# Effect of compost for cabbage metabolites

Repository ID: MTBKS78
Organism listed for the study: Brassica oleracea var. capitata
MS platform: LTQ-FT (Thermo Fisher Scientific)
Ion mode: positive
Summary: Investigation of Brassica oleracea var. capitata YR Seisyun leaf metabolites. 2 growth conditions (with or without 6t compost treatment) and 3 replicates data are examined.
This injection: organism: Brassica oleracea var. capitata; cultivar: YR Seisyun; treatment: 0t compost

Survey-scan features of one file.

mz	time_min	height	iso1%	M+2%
223.538	35.94	1.3e4	-	-
379.043	35.94	9.6e3	-	-
235.174	35.94	8.9e3	-	-
834.521	35.94	8.3e3	-	-
641.270	35.97	1.9e4	-	-
694.370	35.97	1.5e4	-	-
540.928	35.97	1.1e4	-	-
1120.657	35.97	9.4e3	-	-
376.042	36.03	4.8e4	-	-
117.589	36.03	1.4e4	-	-
224.185	36.03	1.4e4	-	-
559.363	36.03	9.5e3	-	-
540.604	36.06	1.4e4	-	-
249.206	36.09	2.3e4	-	-
382.029	36.09	2.2e4	-	-
463.130	36.09	9.1e3	-	-
1133.741	36.13	1.6e4	-	-
117.590	36.13	1.1e4	-	-
188.016	36.16	2.1e4	-	-
724.491	36.19	2.4e4	-	-
304.636	36.19	1.0e4	-	-
249.206	36.25	3.2e4	-	-
189.015	36.28	1.7e4	-	-
315.093	36.28	1.5e4	-	-
811.877	36.28	8.7e3	-	-
380.037	36.31	1.9e4	-	-
608.267	36.31	1.4e4	-	-
189.018	36.31	1.2e4	-	-
188.021	36.31	1.0e4	-	-
308.000	36.34	1.8e4	-	-
545.944	36.34	9.6e3	-	-
235.173	36.34	8.7e3	-	-
810.955	36.38	8.6e3	-	-
381.035	36.40	3.4e4	-	-
189.020	36.40	9.4e3	-	-
236.185	36.44	1.2e4	-	-
657.265	36.44	1.1e4	-	-
389.111	36.44	1.0e4	-	-
505.262	36.46	2.6e4	-	-
432.238	36.46	1.9e4	-	-
1123.717	36.46	1.7e4	-	-
1118.791	36.46	9.2e3	-	-
133.116	36.46	7.9e3	-	-
266.231	36.49	4.7e4	-	-
764.207	36.49	4.1e4	44	-
621.353	36.49	3.4e4	-	-
404.196	36.49	3.1e4	-	-
418.222	36.49	2.5e4	-	-
387.170	36.49	2.3e4	-	-
249.201	36.49	1.2e4	-	-
762.173	36.49	1.2e4	-	-
271.188	36.52	1.9e4	-	-
610.273	36.52	1.9e4	-	-
235.185	36.52	1.8e4	-	-
188.020	36.54	2.0e4	-	-
380.041	36.54	1.2e4	-	-
541.281	36.57	2.8e4	-	-
1141.658	36.57	2.2e4	-	-
253.077	36.59	4.0e4	-	-
280.248	36.59	2.3e4	-	-
315.093	36.59	2.2e4	-	-
476.277	36.62	4.0e4	-	-
126.544	36.62	3.8e4	-	-
253.093	36.65	3.0e4	-	-
127.045	36.65	2.3e4	-	-
493.117	36.67	2.2e4	-	-
1495.766	36.70	4.0e4	-	-
252.583	36.70	3.2e4	-	-
726.326	36.70	2.5e4	-	-
117.589	36.70	1.7e4	-	-
611.266	36.70	1.5e4	-	-
254.093	36.73	3.5e4	-	-
127.043	36.73	3.2e4	-	-
495.113	36.73	2.8e4	-	-
308.000	36.73	2.5e4	-	-
223.537	36.73	2.3e4	-	-
810.938	36.73	1.7e4	-	-
381.035	36.75	3.7e4	-	-
612.208	36.78	2.0e4	-	-
379.029	36.81	1.5e4	-	-
1141.658	36.83	1.8e4	-	-
726.344	36.83	1.4e4	-	-
315.093	36.88	1.6e4	-	-
381.035	36.97	3.6e4	17	-
518.306	36.97	1.1e4	-	-
1101.763	36.97	1.0e4	-	-
561.841	36.99	9.3e3	-	-
382.029	37.02	3.3e4	-	-
541.281	37.02	2.4e4	-	-
551.852	37.02	1.9e4	-	-
189.015	37.02	1.3e4	-	-
379.044	37.02	1.3e4	-	-
143.118	37.02	8.6e3	-	-
249.206	37.05	2.5e4	-	-
389.111	37.05	1.2e4	-	-
304.645	37.05	9.8e3	-	-
188.019	37.08	2.1e4	-	-
1124.759	37.08	8.1e3	-	-
463.130	37.11	9.8e3	-	-
188.021	37.11	8.7e3	-	-
223.536	37.13	9.9e3	-	-
540.928	37.13	8.6e3	-	-
308.000	37.16	2.1e4	-	-
476.276	37.19	4.0e4	-	-
382.029	37.19	2.6e4	-	-
188.019	37.19	2.0e4	-	-
540.604	37.19	1.9e4	-	-
304.641	37.22	2.4e4	-	-
117.590	37.22	1.1e4	-	-
551.330	37.22	8.6e3	-	-
727.329	37.25	7.9e3	-	-
811.900	37.25	7.9e3	-	-
811.376	37.28	2.1e4	-	-
383.367	37.28	1.2e4	-	-
343.266	37.28	1.1e4	-	-
554.175	37.28	1.0e4	-	-
609.302	37.30	3.1e4	-	-
818.412	37.30	2.0e4	-	-
612.289	37.30	9.6e3	-	-
223.538	37.30	9.4e3	-	-
266.232	37.36	4.7e4	-	-
382.029	37.36	2.4e4	-	-
693.448	37.36	1.6e4	-	-
540.939	37.36	1.2e4	-	-
726.377	37.39	1.1e4	-	-
254.089	37.42	1.6e4	-	-
628.193	37.42	1.1e4	-	-
1119.767	37.42	1.1e4	-	-
850.544	37.42	1.0e4	-	-
304.646	37.42	9.2e3	-	-
1123.750	37.45	9.9e3	-	-
308.000	37.48	1.8e4	-	-
1495.768	37.48	1.6e4	-	-
540.593	37.48	1.5e4	-	-
1104.706	37.48	1.4e4	-	-
1102.621	37.48	1.2e4	-	-
540.621	37.48	9.9e3	-	-
595.472	37.48	8.8e3	-	-
378.017	37.48	7.9e3	-	-
188.016	37.51	2.2e4	-	-
309.997	37.51	2.1e4	-	-
188.019	37.54	2.1e4	-	-
695.464	37.54	1.6e4	-	-
189.015	37.54	1.4e4	-	-
223.536	37.54	1.3e4	-	-
189.020	37.54	8.7e3	-	-
463.131	37.57	1.2e4	-	-
266.232	37.60	4.1e4	17	-
379.034	37.60	1.6e4	-	-
188.019	37.62	2.2e4	-	-
1101.735	37.62	9.9e3	-	-
380.039	37.66	1.5e4	-	-
540.927	37.66	1.1e4	-	-
249.206	37.69	2.0e4	-	-
382.029	37.72	3.0e4	-	-
304.634	37.72	1.7e4	-	-
381.035	37.75	3.9e4	-	-
389.111	37.75	1.3e4	-	-
451.281	37.75	1.2e4	-	-
405.196	37.75	1.2e4	-	-
1124.722	37.75	9.5e3	-	-
469.338	37.78	9.1e3	-	-
198.185	37.78	8.9e3	-	-
599.409	37.81	2.1e4	-	-
612.289	37.81	1.0e4	-	-
188.016	37.84	2.3e4	-	-
254.089	37.84	1.1e4	-	-
405.200	37.84	8.6e3	-	-
378.018	37.87	8.2e3	-	-
309.997	37.90	1.9e4	-	-
610.211	37.90	1.2e4	-	-
559.363	37.90	9.4e3	-	-
266.228	37.90	8.7e3	-	-
327.271	37.90	8.4e3	-	-
607.265	37.93	3.0e4	-	-
609.234	37.93	9.4e3	-	-
726.341	37.97	8.3e3	-	-
559.340	37.97	7.8e3	-	-
249.206	38.00	1.9e4	-	-
1101.764	38.00	8.5e3	-	-
695.464	38.03	1.2e4	-	-
117.590	38.03	1.2e4	-	-
1218.773	38.03	1.1e4	-	-
405.448	38.03	1.0e4	-	-
810.954	38.03	8.1e3	-	-
189.018	38.06	1.7e4	-	-
223.536	38.06	1.1e4	-	-
561.819	38.06	8.5e3	-	-
383.367	38.09	1.8e4	-	-
811.904	38.09	1.3e4	-	-
610.273	38.12	2.2e4	-	-
309.997	38.12	1.6e4	-	-
117.589	38.12	1.3e4	-	-
304.646	38.15	1.2e4	-	-
626.278	38.15	1.1e4	-	-
379.045	38.15	8.6e3	-	-
1118.764	38.18	1.2e4	53	-
616.407	38.21	1.8e4	-	-
615.404	38.24	2.3e4	-	-
377.032	38.24	2.0e4	-	-
391.284	38.24	1.0e4	-	-
1118.792	38.24	7.9e3	-	-
189.019	38.27	1.1e4	-	-
198.185	38.27	1.0e4	-	-
480.157	38.27	9.5e3	-	-
726.343	38.30	1.1e4	-	-
608.267	38.30	9.4e3	-	-
189.015	38.36	1.4e4	-	-
143.118	38.36	9.1e3	-	-
253.086	38.40	4.4e4	-	-
377.046	38.40	8.9e3	-	-
376.021	38.40	8.4e3	-	-
850.544	38.43	1.4e4	-	-
540.928	38.43	1.1e4	-	-
338.341	38.46	1.8e4	-	-
609.237	38.49	1.0e4	-	-
188.016	38.52	2.0e4	-	-
117.589	38.52	1.4e4	-	-
382.029	38.55	2.6e4	-	-
315.093	38.55	1.5e4	-	-
189.017	38.55	1.4e4	-	-
224.185	38.55	1.3e4	-	-
383.367	38.55	1.1e4	-	-
707.450	38.55	1.1e4	-	-
540.622	38.58	1.1e4	-	-
309.997	38.64	1.8e4	-	-
343.266	38.64	1.2e4	-	-
249.206	38.68	2.0e4	-	-
380.037	38.68	1.9e4	-	-
389.111	38.68	1.3e4	-	-
383.367	38.71	1.7e4	-	-
810.454	38.74	1.3e4	-	-
727.329	38.74	1.1e4	-	-
405.209	38.77	1.1e4	-	-
559.362	38.77	1.1e4	-	-
189.019	38.80	1.0e4	-	-
308.000	38.83	2.5e4	-	-
609.236	38.83	1.0e4	-	-
478.292	38.86	3.3e4	39	-
304.646	38.86	9.3e3	-	-
327.271	38.89	1.7e4	-	-
811.903	38.89	1.2e4	-	-
379.044	38.89	1.0e4	-	-
1139.567	38.89	7.8e3	-	-
188.019	38.92	2.4e4	-	-
541.274	38.92	1.0e4	-	-
308.000	38.98	2.5e4	-	-
117.589	38.98	1.2e4	-	-
469.339	38.98	8.5e3	-	-
189.019	39.01	1.1e4	-	-
726.377	39.01	1.1e4	-	-
376.021	39.01	9.3e3	-	-
266.232	39.05	4.2e4	-	-
188.016	39.05	2.0e4	-	-
304.636	39.08	1.1e4	-	-
377.046	39.08	9.1e3	-	-
189.019	39.08	8.4e3	-	-
117.589	39.11	1.3e4	-	-
812.420	39.11	1.2e4	-	-
379.047	39.11	9.6e3	-	-
376.287	39.11	9.1e3	-	-
381.035	39.14	4.0e4	-	-
811.919	39.14	3.6e4	-	-
540.605	39.14	2.7e4	-	-
380.022	39.17	2.5e4	-	-
249.206	39.17	1.8e4	-	-
338.341	39.17	1.8e4	-	-
559.363	39.17	9.7e3	-	-
223.536	39.17	9.3e3	-	-
304.646	39.17	9.0e3	-	-
382.029	39.20	2.9e4	-	-
345.282	39.20	1.2e4	-	-
254.089	39.20	1.1e4	-	-
724.459	39.26	9.9e3	-	-
223.538	39.26	7.9e3	-	-
612.289	39.29	1.1e4	-	-
811.877	39.29	8.5e3	-	-
389.111	39.32	1.5e4	-	-
1102.767	39.32	1.1e4	-	-
595.471	39.32	9.5e3	-	-
188.021	39.32	9.4e3	-	-
338.341	39.35	2.3e4	-	-
253.086	39.38	3.6e4	-	-
266.232	39.38	3.5e4	-	-
343.266	39.38	1.2e4	-	-
850.544	39.41	1.4e4	-	-
1146.755	39.41	1.0e4	-	-
304.645	39.41	8.8e3	-	-
1119.765	39.41	8.4e3	-	-
541.614	39.44	1.1e4	-	-
309.997	39.48	2.2e4	-	-
338.341	39.48	2.2e4	-	-
449.266	39.48	1.8e4	-	-
608.267	39.48	1.2e4	-	-
478.292	39.51	3.5e4	47	-
308.000	39.51	2.5e4	-	-
1119.650	39.51	1.5e4	-	-
554.175	39.51	1.5e4	-	-
1124.754	39.51	8.1e3	-	-
381.035	39.54	4.5e4	-	-
249.206	39.54	2.1e4	-	-
726.377	39.54	1.1e4	-	-
693.448	39.57	1.9e4	-	-
378.018	39.57	1.2e4	-	-
224.186	39.60	1.0e4	-	-
341.250	39.60	9.5e3	-	-
559.364	39.62	1.2e4	-	-
338.341	39.66	3.1e4	-	-
309.997	39.66	1.8e4	-	-
117.589	39.66	1.4e4	-	-
640.285	39.66	1.1e4	-	-
382.029	39.69	2.5e4	-	-
540.593	39.69	1.7e4	-	-
728.366	39.69	1.2e4	-	-
143.118	39.69	1.0e4	-	-
376.287	39.69	1.0e4	-	-
611.264	39.69	8.6e3	-	-
405.209	39.69	8.4e3	-	-
189.015	39.72	1.7e4	-	-
780.554	39.72	8.1e3	-	-
188.017	39.75	2.1e4	-	-
223.538	39.75	9.5e3	-	-
266.232	39.78	3.7e4	-	-
855.502	39.78	1.7e4	-	-
812.419	39.78	1.2e4	-	-
381.035	39.81	3.6e4	-	-
376.022	39.81	8.8e3	-	-
724.456	39.81	8.5e3	-	-
671.464	39.81	8.1e3	-	-
380.037	39.84	2.0e4	-	-
1118.646	39.87	2.8e4	-	-
1146.755	39.87	1.0e4	-	-
541.281	39.90	4.6e4	-	-
188.021	39.90	1.0e4	-	-
189.019	39.90	7.8e3	-	-
382.029	39.93	3.0e4	-	-
480.157	39.93	1.7e4	-	-
377.047	39.93	1.3e4	-	-
266.232	39.96	3.4e4	-	-
1133.742	39.96	1.8e4	-	-
188.019	40.00	2.5e4	-	-
610.273	40.00	1.9e4	-	-
324.207	40.00	1.0e4	-	-
376.021	40.00	9.5e3	-	-
249.206	40.03	1.9e4	-	-
189.018	40.03	1.6e4	-	-
304.646	40.03	8.9e3	-	-
383.367	40.06	1.9e4	-	-
562.344	40.09	8.2e3	-	-
811.441	40.12	8.3e3	-	-
727.328	40.12	8.2e3	-	-
309.997	40.15	2.2e4	-	-
493.117	40.15	1.4e4	-	-
188.019	40.18	2.4e4	-	-
469.347	40.18	1.1e4	-	-
851.549	40.18	8.9e3	-	-
382.029	40.21	2.8e4	-	-
540.622	40.21	1.3e4	-	-
253.086	40.24	2.5e4	-	-
541.281	40.24	2.4e4	-	-
308.000	40.24	2.0e4	-	-
810.437	40.24	1.8e4	-	-
540.604	40.28	1.3e4	-	-
359.261	40.28	9.3e3	-	-
728.365	40.31	9.7e3	-	-
304.646	40.31	9.7e3	-	-
811.402	40.34	2.5e4	-	-
189.015	40.34	1.4e4	-	-
117.589	40.34	1.2e4	-	-
1103.702	40.37	4.2e4	-	-
253.086	40.37	2.9e4	-	-
1124.722	40.37	1.5e4	-	-
377.047	40.37	9.0e3	-	-
378.048	40.37	8.1e3	-	-
1139.569	40.37	7.8e3	-	-
850.544	40.40	1.9e4	-	-
266.232	40.43	2.8e4	-	-
117.589	40.43	1.5e4	-	-
189.017	40.43	1.4e4	-	-
343.266	40.43	1.2e4	-	-
223.540	40.46	1.4e4	-	-
532.282	40.46	9.4e3	-	-
432.243	40.49	3.4e4	-	-
794.236	40.49	2.2e4	-	-
460.269	40.49	1.8e4	-	-
1017.518	40.49	1.5e4	90	-
792.199	40.49	1.1e4	-	-
415.200	40.51	4.3e4	-	-
376.305	40.51	4.2e4	-	-
649.385	40.51	3.7e4	58	-
867.372	40.51	2.2e4	-	-
299.149	40.51	1.8e4	-	-
790.203	40.51	1.4e4	-	-
671.464	40.51	1.1e4	-	-
846.393	40.51	1.0e4	-	-
189.019	40.51	8.7e3	-	-
446.253	40.54	3.8e4	-	-
415.217	40.54	2.3e4	-	-
515.321	40.54	2.0e4	-	-
189.018	40.54	1.6e4	-	-
